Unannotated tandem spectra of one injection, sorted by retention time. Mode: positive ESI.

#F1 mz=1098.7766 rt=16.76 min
592.4217/51
625.5697/51
629.5072/47
643.4164/412
647.4341/110
657.4941/68
661.4281/1000
675.4395/194
679.5679/34
933.8245/39
1080.9304/306

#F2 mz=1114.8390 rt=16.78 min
735.7837/86
736.7468/124
766.7873/214
767.8280/711
768.7565/1000
832.7766/68
846.7700/85
864.7758/125
868.8392/73
882.7996/70
899.8541/245
900.7855/585
982.8842/145
1010.8176/82
1046.8428/116
1078.8529/86
1082.8838/317
1096.8530/132

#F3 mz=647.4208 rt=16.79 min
479.2339/66
535.2965/548
591.3594/1000
647.4218/834

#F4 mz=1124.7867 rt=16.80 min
592.4230/45
625.5282/77
643.4034/500
657.5093/92
661.4486/1000
675.5658/228
959.8340/31
1066.1533/87
1066.9513/408
1106.8389/292

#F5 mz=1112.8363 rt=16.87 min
661.5524/32
670.7408/32
702.6997/76
734.7722/129
766.7825/1000
830.7744/46
844.8354/70
862.8044/107
866.8262/63
880.7968/63
898.7938/481
980.9620/97
1008.8450/42
1044.8966/66
1076.9769/50
1080.9237/180
1094.9142/73

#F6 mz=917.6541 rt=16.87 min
132.1014/116
545.2166/63
566.2131/46
579.2220/198
595.2481/30
605.2380/83
621.2314/49
638.2329/39
639.2428/1000
839.5101/31
867.5035/39
899.5287/86
917.6602/85

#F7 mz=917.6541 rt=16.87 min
639.2872/1000
640.2185/39
859.5428/67
881.7617/70
885.6400/46
899.6552/931
900.6427/79

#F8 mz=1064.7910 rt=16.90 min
558.3686/55
591.4503/36
609.4319/380
623.4423/333
627.4246/1000
628.1151/31
641.4666/835
915.8903/83
933.8130/83
951.5948/33
1046.8412/540

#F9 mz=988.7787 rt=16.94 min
970.9199/1000

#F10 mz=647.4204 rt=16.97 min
479.2336/79
535.2962/599
591.3591/1000
647.4216/829

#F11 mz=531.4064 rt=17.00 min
111.0897/64
167.1104/33
185.1759/34
273.1521/428
291.1571/296
345.2238/1000
512.6878/65
513.4402/461

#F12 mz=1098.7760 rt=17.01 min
592.4437/64
615.3707/190
625.4653/40
633.4786/220
643.4217/450
647.4774/36
661.3993/1000
662.1074/34
679.4066/35
933.7952/49
1080.7831/296

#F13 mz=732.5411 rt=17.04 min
184.0428/1000
185.0243/177
186.0432/30
713.5930/34
714.6883/44

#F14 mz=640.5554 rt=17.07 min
132.0456/1000
133.0634/461
134.1091/109
516.4570/35
542.6540/47
584.4048/59
594.4631/38
604.5945/67
612.4570/40
621.8369/82
622.6151/996
623.4246/102

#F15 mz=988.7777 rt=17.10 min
970.8378/1000

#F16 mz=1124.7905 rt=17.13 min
592.4600/44
625.4262/56
643.4191/465
657.4727/32
661.4529/1000
675.5231/58
1106.8273/217

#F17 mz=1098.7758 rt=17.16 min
592.3567/38
615.5230/35
625.4824/57
643.5142/472
661.4969/1000
933.8320/39
1080.9481/250

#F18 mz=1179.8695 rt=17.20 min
519.3555/69
566.4494/60
811.8684/67
896.9169/62
901.4319/57
963.3692/85
1026.0278/55
1034.0083/51
1034.9612/146
1105.8397/66
1109.7762/58
1120.0323/48
1135.9617/85
1143.7662/115
1147.7708/148
1161.2770/65
1162.0593/1000
1162.9419/129

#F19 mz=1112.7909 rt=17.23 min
592.3927/55
625.3763/73
643.4181/460
657.4896/147
661.4050/1000
675.3907/306
766.7860/100
898.7531/64
947.7968/39
1080.9567/38
1094.8129/318

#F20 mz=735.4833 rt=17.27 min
411.3187/55
615.6682/54
622.5940/259
633.6219/419
634.7315/42
635.6719/109
636.5975/86
667.6429/45
677.6931/66
689.7532/40
693.6912/139
698.7730/63
699.7020/141
703.7456/56
707.7106/56
716.6990/496
717.6602/1000
718.6906/67

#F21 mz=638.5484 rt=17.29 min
132.0239/1000
552.2412/32
570.3211/48
579.3119/73
582.4592/41
595.0766/36
602.6067/33
606.5369/275
620.5417/621
621.4196/178

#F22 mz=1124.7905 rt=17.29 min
578.4181/38
592.4242/43
611.3571/61
625.4058/50
629.4799/357
643.4178/453
647.3842/795
661.4226/1000
959.7504/79
1066.9319/59
1106.8542/428

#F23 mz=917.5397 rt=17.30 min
551.3376/70
621.3458/32
638.4945/49
639.3238/965
639.9734/37
889.6815/164
899.6181/1000

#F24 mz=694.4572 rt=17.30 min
553.5306/173
658.6227/85
675.7244/190
676.7567/1000
677.5039/821

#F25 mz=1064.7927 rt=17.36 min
173.1278/242
201.1232/368
296.1962/376
314.2078/321
397.2417/243
410.3990/349
427.2898/214
438.3933/232
478.2993/206
496.3098/258
507.4141/717
525.4251/217
581.4017/217
591.3854/482
592.5036/524
609.3960/1000
620.4952/355
627.4022/234

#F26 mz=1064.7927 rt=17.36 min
558.3924/47
591.4186/55
609.4747/372
627.4968/1000
915.8687/33
933.7687/58
1046.8441/297

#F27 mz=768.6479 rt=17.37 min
183.9966/619
606.6660/47
697.7282/59
705.6566/35
710.6544/63
715.6683/78
723.5298/34
732.6248/169
733.6328/285
736.7347/37
750.0480/120
750.7203/1000
751.5845/217

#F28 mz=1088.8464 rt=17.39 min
1052.9091/526
1070.9197/1000

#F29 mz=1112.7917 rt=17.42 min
629.4893/47
643.4899/298
647.4393/71
661.3938/1000
675.4395/52
1094.8204/203

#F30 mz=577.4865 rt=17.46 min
157.0002/76
211.1696/178
247.1981/36
251.2749/33
265.2445/161
313.1450/50
327.3301/74
365.8564/41
367.1759/1000
503.6129/36
541.2933/60
558.6206/223
559.5094/488
560.4865/42

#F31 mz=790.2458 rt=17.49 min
109.8977/54
111.0182/61
128.8533/55
129.0606/50
132.1013/304
184.0728/1000
188.1292/50
197.8958/44
199.0110/73
214.8591/56
225.1463/48
339.7523/56
575.4247/48
657.9197/78
662.3107/53
728.5106/59
761.4440/69

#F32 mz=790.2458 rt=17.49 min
184.0495/57
281.0416/117
340.9592/79
355.1392/120
371.1632/136
429.0380/241
445.0687/162
503.0626/546
519.1195/95
633.3059/96
649.6725/59
740.5926/109
741.2332/491
754.6743/112
755.3490/233
771.7575/398
772.6501/1000
773.3749/59

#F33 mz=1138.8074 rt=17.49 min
643.4113/202
661.3958/1000
675.3335/58
1103.0170/32
1120.9602/270

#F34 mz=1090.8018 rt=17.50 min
558.4257/34
591.4114/61
609.4097/440
627.4033/1000
941.6686/32
959.6931/59
1054.8889/293
1072.9039/835

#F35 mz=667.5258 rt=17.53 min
210.9939/148
267.2190/111
269.2068/574
285.2111/220
303.2159/198
323.2237/103
379.3304/342
397.3337/168
410.3870/224
411.4139/85
439.2753/153
457.3544/164
495.4755/396
513.5167/795
543.2379/86
593.5414/529
648.6023/291
649.5787/1000

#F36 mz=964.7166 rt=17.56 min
381.1332/54
382.2339/43
531.6345/40
547.7255/45
548.5939/85
549.5939/81
565.6356/429
566.5728/829
567.5708/1000
686.3886/46
755.5825/53
756.7100/102
757.5837/146
928.8167/39
932.5948/58
946.0413/73
946.8106/330
947.6776/143

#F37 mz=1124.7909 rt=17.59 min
592.4294/36
625.4357/48
643.3909/459
661.3878/1000
959.7962/33
1106.8525/211

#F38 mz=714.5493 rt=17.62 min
104.1065/200
166.0625/34
168.0777/39
184.0728/1000
312.3257/31
452.3127/39
696.6461/58

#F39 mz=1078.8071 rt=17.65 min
609.3978/172
627.4026/1000
1060.8131/317
1061.7886/48

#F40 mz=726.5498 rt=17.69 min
471.4284/56
489.4976/41
546.6404/103
564.5874/30
567.5599/83
584.6168/73
585.5798/579
668.7285/30
683.5833/49
690.7087/141
707.8582/330
708.6701/1000
709.5326/71

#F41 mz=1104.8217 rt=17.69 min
591.4296/52
609.5242/188
626.8032/47
627.4478/1000
655.5906/34
1046.9202/332
1060.9264/30
1068.8682/66
1072.6508/30
1086.9541/545

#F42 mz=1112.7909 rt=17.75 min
592.4183/53
625.3902/58
629.4539/85
643.4202/449
647.3976/149
657.4696/87
661.3930/1000
675.4352/205
679.4885/37
947.7428/43
1094.8026/287

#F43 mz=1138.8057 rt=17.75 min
592.3226/35
625.4014/73
643.4110/515
657.4387/94
661.3652/1000
675.4103/195
1120.8347/275

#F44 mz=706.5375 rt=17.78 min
184.0264/1000
565.5443/227
687.6239/83
688.6688/290
689.5338/513

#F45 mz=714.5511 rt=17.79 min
104.1065/479
166.0630/44
168.0782/108
169.0244/41
184.0730/1000
302.2832/87
303.2874/96
348.2897/48
349.2935/54
452.3114/96
490.3265/57
537.4847/243
555.4955/541
573.5056/847
660.5955/64
678.5981/138
695.6411/41
696.6119/138

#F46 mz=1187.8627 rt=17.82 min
311.1186/45
399.2781/49
477.8192/48
524.3047/55
565.5553/62
662.5143/54
675.1234/45
927.8599/56
932.6714/45
1027.8972/44
1111.9663/66
1127.9735/59
1129.2944/81
1141.4554/60
1151.9408/105
1170.0131/559
1171.0947/56
1187.8474/1000

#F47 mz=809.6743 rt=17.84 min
116.0000/39
124.9991/44
184.0728/1000
185.0769/242
186.0773/215
227.1997/57
255.2315/60
283.2631/49
316.7560/37
389.4482/42
525.3187/92
550.5137/39
685.7378/47
690.3806/35
771.1574/36
791.6351/50
795.4819/36
797.4620/40

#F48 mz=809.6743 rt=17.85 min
184.0193/58
294.2611/36
459.4642/40
696.6034/757
707.6144/95
728.7133/184
749.7728/31
751.6816/35
763.7338/30
766.5954/35
773.7281/109
777.6845/69
791.6154/1000
792.6235/45

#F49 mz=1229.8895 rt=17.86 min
279.2356/100
728.7624/128
729.5546/285
760.9876/94
921.6940/104
943.8611/87
1084.9119/168
1102.0432/93
1105.3964/121
1111.5504/105
1112.8300/145
1136.0137/108
1169.8052/83
1186.6262/91
1193.9230/326
1197.8270/228
1211.8643/1000
1212.8430/128

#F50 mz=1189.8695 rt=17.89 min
413.3879/65
744.6303/58
752.1919/56
878.7697/56
911.3766/94
925.4028/68
1077.8405/56
1117.9103/64
1121.6794/70
1128.1073/59
1130.0455/149
1131.9644/82
1144.2578/83
1145.9425/74
1153.8878/197
1155.0856/114
1158.0446/68
1171.8939/1000

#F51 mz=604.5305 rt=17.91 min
149.1796/62
248.2709/92
265.2579/843
266.2549/311
321.3043/449
322.3013/160
375.3067/408
376.2828/384
529.5139/111
530.6552/139
545.4276/105
549.5276/44
551.4598/88
568.5667/85
569.5383/209
585.5720/130
586.5933/1000
587.5294/360

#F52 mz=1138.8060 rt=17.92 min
592.5265/68
625.4474/60
643.4607/543
661.4478/1000
675.5076/47
679.5270/33
973.7922/37
1080.9867/97
1120.9458/323

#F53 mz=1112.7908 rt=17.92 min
592.3857/32
625.5097/58
629.3983/104
643.3977/438
647.3607/218
661.4111/1000
929.6843/31
947.8501/48
1094.8132/313

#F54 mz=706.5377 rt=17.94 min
184.0179/1000
687.7040/39
688.8304/149
689.5549/417

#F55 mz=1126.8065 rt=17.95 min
625.4505/31
643.4072/232
661.3989/1000
662.1811/39
675.5005/35
1108.8673/146

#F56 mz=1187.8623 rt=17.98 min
661.6033/103
662.4724/396
663.5542/182
664.5956/166
733.5914/72
1050.6926/66
1072.8298/77
1094.0601/78
1124.9426/66
1126.3840/91
1128.0066/94
1128.9590/110
1129.8967/841
1144.1283/68
1151.9607/97
1155.9243/107
1169.9908/1000
1170.8472/154

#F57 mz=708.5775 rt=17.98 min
184.0320/216
185.0071/53
454.4066/354
472.3972/1000
567.5460/33
689.6801/63
690.6642/128

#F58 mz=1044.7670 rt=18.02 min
624.6374/1000
720.6507/116
738.6626/47
756.6575/96
898.7203/43
912.7892/238
1008.7896/129
1026.7968/122

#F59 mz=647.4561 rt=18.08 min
339.3065/160
395.3561/68
401.3138/41
535.3480/145
563.4708/53
591.4250/1000
619.5253/172
629.5745/109

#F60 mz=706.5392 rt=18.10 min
184.0390/907
364.3715/37
429.4473/67
551.5912/52
687.7670/64
688.7068/186
689.5461/1000

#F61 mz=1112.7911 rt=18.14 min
592.3727/41
625.3836/56
643.3951/484
661.4029/1000
722.7786/44
947.6898/42
1094.7697/207

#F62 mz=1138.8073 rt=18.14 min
592.4955/36
625.4284/71
643.3942/538
657.4620/49
661.4220/1000
675.4200/84
973.8181/34
1120.9442/220

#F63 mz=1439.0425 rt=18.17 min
1263.1091/1000
1264.1091/870

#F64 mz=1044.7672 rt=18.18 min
624.6313/1000
720.6517/110
738.6541/39
756.6422/95
898.7012/32
912.7726/213
954.8596/32
1008.7842/105
1026.8225/123

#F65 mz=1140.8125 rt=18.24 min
593.4352/51
626.4436/57
627.4979/36
643.4043/219
644.4889/468
645.4351/291
661.4542/427
662.4688/1000
663.4584/681
676.3898/57
680.5615/34
957.8629/39
975.8380/38
1122.8781/480

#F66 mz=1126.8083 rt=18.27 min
592.3668/62
625.3712/58
643.3906/497
657.4158/88
661.3861/1000
662.1367/31
675.4120/172
961.7740/37
1108.8146/300

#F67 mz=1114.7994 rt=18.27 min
593.5172/38
625.4154/30
626.4429/60
643.4913/187
644.5258/420
645.4332/312
648.5702/33
661.4121/407
662.4208/1000
663.4201/621
949.8795/43
976.6903/33
1046.8003/70
1070.8958/40
1078.9004/36
1096.8130/571

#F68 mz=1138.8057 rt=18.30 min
592.3433/50
625.3833/41
643.4167/495
647.3881/40
661.3718/1000
675.4014/43
973.6992/32
1120.8926/283

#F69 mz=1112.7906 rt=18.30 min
592.3716/52
625.3680/49
643.4338/471
661.3561/1000
722.6133/31
1094.8279/209

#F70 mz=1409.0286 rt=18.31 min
1233.1191/1000
1234.1196/855

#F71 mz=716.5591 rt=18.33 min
184.0467/758
554.6002/217
561.5231/1000
575.6608/55
680.6645/45
697.6234/122
698.6476/420

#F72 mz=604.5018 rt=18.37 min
247.2260/34
265.3185/72
266.2233/34
319.3440/41
321.3224/40
336.9284/30
339.3491/167
340.2209/63
367.3271/36
375.3077/30
544.5245/305
545.5421/102
568.5311/89
569.5809/50
585.5162/134
586.5490/1000
587.4794/269

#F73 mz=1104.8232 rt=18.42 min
558.4577/44
591.3672/46
609.4262/444
627.4257/1000
973.8221/47
1086.8594/243

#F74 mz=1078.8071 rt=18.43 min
173.1282/250
201.1227/315
296.1966/336
314.2060/431
397.2429/315
424.4135/388
427.2897/179
452.4077/309
478.3016/262
496.3122/307
510.3245/188
521.4304/911
539.4396/251
591.3859/468
606.5181/798
609.3948/1000
627.4058/251
634.5151/308

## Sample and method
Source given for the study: soil microbial community
Mass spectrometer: LTQ Orbitrap Velos Pro
Sample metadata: material: arid grassland soil; treatment: dry soil, no rewetting; time: 0 min after wet-up; method: LC-MS/MS positive mode, reversed-phase lipidomics
Data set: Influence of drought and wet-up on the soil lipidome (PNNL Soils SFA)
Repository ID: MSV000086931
